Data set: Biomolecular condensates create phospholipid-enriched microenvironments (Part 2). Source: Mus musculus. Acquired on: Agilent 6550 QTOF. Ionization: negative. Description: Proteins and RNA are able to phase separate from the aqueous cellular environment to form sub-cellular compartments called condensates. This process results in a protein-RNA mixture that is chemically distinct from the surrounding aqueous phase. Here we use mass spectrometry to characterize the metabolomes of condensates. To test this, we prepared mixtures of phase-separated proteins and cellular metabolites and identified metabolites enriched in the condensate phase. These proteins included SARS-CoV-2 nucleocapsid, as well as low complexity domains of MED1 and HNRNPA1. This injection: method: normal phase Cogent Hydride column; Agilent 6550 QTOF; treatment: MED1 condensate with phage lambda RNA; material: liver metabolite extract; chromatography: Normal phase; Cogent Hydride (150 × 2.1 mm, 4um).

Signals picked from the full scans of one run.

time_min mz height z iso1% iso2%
8.83 190.037 1.5e6 1 7 -
8.83 172.025 6.7e4 - - -
8.86 176.057 3.1e5 - - -
8.89 231.063 1.0e5 - - -
8.91 329.039 1.3e5 - - -
8.94 468.129 9.4e4 - - -
8.94 313.065 4.9e4 - - -
8.99 307.115 7.2e4 - - -
9.01 354.059 6.2e4 - - -
9.07 558.065 2.7e5 1 20 6
9.07 322.035 1.5e5 - - -
9.09 262.069 1.2e7 1 9 2
9.09 218.079 5.3e5 1 8 -
9.09 340.046 1.5e5 1 15 -
9.09 187.073 9.9e4 - - -
9.11 361.995 2.2e5 1 23 7
9.11 438.013 8.0e4 1 19 -
9.11 420.003 6.7e4 1 24 -
9.11 525.143 6.3e4 - - -
9.12 360.036 2.5e6 1 10 6
9.14 188.057 1.4e6 1 7 -
9.14 286.024 5.4e4 - - -
9.16 629.135 9.6e4 1 27 -
9.24 389.052 1.2e6 1 13 7
9.24 132.031 4.2e5 1 5 -
9.26 130.945 9.8e4 - - -
9.26 203.068 5.2e4 - - -
9.29 116.072 2.5e5 1 6 -
9.29 115.921 1.7e5 - - -
9.29 258.039 5.1e4 - - -
9.31 116.928 1.4e5 - - -
9.31 376.103 1.1e5 1 13 -
9.31 100.934 6.6e4 - - -
9.31 132.924 5.9e4 - - -
9.31 131.035 5.6e4 - - -
9.32 270.926 5.6e4 - - -
9.36 352.997 3.7e5 1 14 57
9.36 356.994 1.4e5 1 14 12
9.39 468.130 3.5e5 1 20 7
9.39 98.957 1.1e5 - - -
9.41 96.960 2.5e6 - - -
9.42 174.938 2.2e6 - - -
9.42 252.915 2.4e5 - - -
9.42 176.935 1.7e5 - - -
9.42 816.139 7.4e4 1 37 50
9.44 175.938 1.3e5 - - -
9.46 173.997 9.8e4 2 17 -
9.46 695.014 7.9e4 1 32 79
9.47 347.004 1.5e6 1 14 38
9.47 172.999 2.2e5 2 14 -
9.47 639.093 1.2e5 1 26 41
9.47 350.999 1.0e5 - - -
9.51 384.960 7.5e4 1 15 48
9.54 172.958 2.4e5 - - -
9.55 59.014 1.8e6 1 2 1
9.57 155.002 2.4e5 1 9 -
9.57 558.924 7.8e4 1 24 55
9.59 315.042 8.3e5 1 11 3
9.59 232.925 7.4e5 - - -
9.59 335.048 5.7e5 1 12 -
9.59 292.892 3.7e5 - - -
9.59 340.001 3.0e5 1 27 11
9.59 310.903 2.7e5 - - -
9.59 343.996 2.1e5 1 17 -
9.59 234.923 1.0e5 - - -
9.59 311.902 5.6e4 - - -
9.59 312.900 4.8e4 - - -
9.59 154.949 4.6e4 - - -
9.60 246.941 1.5e5 - - -
9.60 292.946 1.5e5 1 16 14
9.60 233.925 1.1e5 - - -
9.60 370.869 7.9e4 1 27 26
9.60 293.892 7.9e4 - - -
9.60 336.899 6.6e4 1 24 -
9.60 294.890 6.2e4 - - -
9.62 292.022 1.1e5 - - -
9.64 118.051 1.8e5 - - -
9.64 175.025 9.0e4 - - -
9.67 351.999 5.8e4 - - -
9.69 403.067 4.5e5 1 15 -
9.70 405.025 2.2e5 - - -
9.72 305.101 1.8e7 - - -
9.72 273.074 2.2e5 1 11 -
9.72 289.116 2.0e5 1 14 -
9.72 383.077 1.6e5 1 18 -
9.72 654.087 6.0e4 - - -
9.72 365.065 4.8e4 - - -
9.74 611.205 7.8e4 - - -
9.79 306.080 9.7e6 1 12 4
9.79 613.161 1.9e5 1 25 13
9.79 272.089 1.1e5 - - -
9.79 320.108 7.6e4 - - -
9.79 152.535 5.1e4 - - -
9.80 406.010 7.3e4 1 31 -
9.82 404.045 8.7e4 - - -
9.82 651.115 4.6e4 - - -
9.85 261.074 1.9e6 - - -
9.85 111.009 8.5e4 - - -
9.87 191.021 1.8e6 1 7 1
9.89 96.960 4.0e5 - - -
9.89 174.938 3.3e5 - - -
9.89 203.067 4.5e4 - - -
9.94 146.046 8.2e5 1 6 -
9.94 389.052 3.6e5 1 14 -
9.94 329.039 4.9e4 - - -
9.94 128.035 4.6e4 - - -
9.95 391.010 2.1e5 1 23 -
9.95 369.061 1.6e5 1 18 -
9.95 333.040 7.1e4 - - -
9.95 289.068 5.0e4 - - -
9.95 621.133 4.4e4 - - -
9.97 351.050 2.2e5 1 18 -
9.97 145.039 1.6e5 - - -
10.02 620.150 5.0e4 - - -
10.05 388.067 2.8e5 - - -
10.05 619.162 5.9e4 - - -
10.07 290.102 2.0e7 - - -
10.07 581.206 3.1e5 1 24 -
10.07 390.026 2.7e5 - - -
10.07 246.110 1.2e5 - - -
10.08 350.066 5.9e4 - - -
10.10 368.077 1.2e5 - - -
10.12 338.066 7.5e4 - - -
10.15 215.068 5.0e5 1 9 -
10.15 88.040 4.2e5 - - -
10.17 343.021 1.2e5 - - -
10.17 635.113 1.1e5 - - -
10.18 344.006 4.1e5 1 14 -
10.22 307.079 2.4e5 - - -
10.22 351.050 2.2e5 1 16 -
10.22 369.061 1.5e5 1 17 -
10.23 391.010 2.8e5 1 23 9
10.23 389.051 2.7e5 - - -
10.23 636.098 1.4e5 1 25 -
10.23 391.053 8.1e4 - - -
10.23 333.039 8.1e4 - - -
10.23 433.012 4.4e4 - - -
10.27 621.130 6.9e4 - - -
10.40 605.145 7.3e5 1 36 21
10.40 313.054 4.8e5 1 25 18
10.40 919.204 9.3e4 - - -
10.43 289.287 1.0e5 - - -
10.46 145.061 8.1e4 - - -
10.51 497.156 4.5e4 - - -
10.53 954.193 2.0e5 1 40 -
10.55 662.102 9.4e4 - - -
10.55 540.054 6.9e4 - - -
10.56 615.119 2.0e5 1 23 -
10.56 323.029 1.0e5 - - -
10.58 191.020 4.6e4 - - -
10.60 115.921 7.7e4 - - -
10.61 391.009 2.5e5 1 23 -
10.61 305.100 2.1e5 1 15 -
10.61 351.050 2.0e5 1 18 -
10.61 369.061 1.3e5 - - -
10.61 172.958 6.7e4 - - -
10.61 262.069 6.3e4 - - -
10.61 232.925 5.0e4 - - -
10.63 123.044 4.9e4 - - -
10.65 238.094 5.0e4 - - -
10.81 329.031 9.4e4 - - -
10.86 913.212 2.9e5 - - -
10.89 164.012 5.0e4 - - -
11.01 291.087 2.5e7 1 31 6
11.03 247.094 2.7e5 1 12 -
11.04 145.039 2.7e5 - - -
11.04 123.044 6.5e4 - - -
11.04 203.104 4.4e4 - - -
11.09 621.122 2.5e5 1 23 -
11.09 914.215 1.1e5 - - -
11.09 164.012 7.8e4 - - -
11.11 329.031 1.5e5 - - -
11.11 855.207 8.5e4 - - -
11.14 215.068 4.1e5 1 10 -
11.14 233.079 3.7e5 1 9 -
11.19 463.098 5.2e5 1 15 -
11.19 171.007 1.4e5 - - -
11.19 487.043 1.3e5 - - -
11.19 333.040 7.6e4 - - -
11.19 581.124 4.9e4 - - -
11.21 459.066 6.4e4 - - -
11.26 638.147 3.9e5 1 25 -
11.26 346.056 2.5e5 1 13 -
11.36 369.061 1.1e5 - - -
11.37 351.050 1.5e5 1 17 -
11.39 391.009 1.7e5 - - -
11.42 551.113 1.7e5 1 18 -
11.44 259.023 7.3e4 - - -
11.46 115.921 6.4e4 - - -
11.54 611.145 3.9e5 1 26 13
11.54 305.070 1.4e5 2 28 -
11.56 202.946 7.4e4 - - -
11.59 389.053 5.5e4 - - -
11.61 521.102 6.2e4 - - -
11.62 426.022 8.3e4 - - -
11.62 232.925 6.2e4 - - -
11.64 214.049 6.8e4 - - -
11.66 248.974 3.5e5 - - -
11.67 96.976 8.8e4 - - -
11.67 234.921 8.7e4 - - -
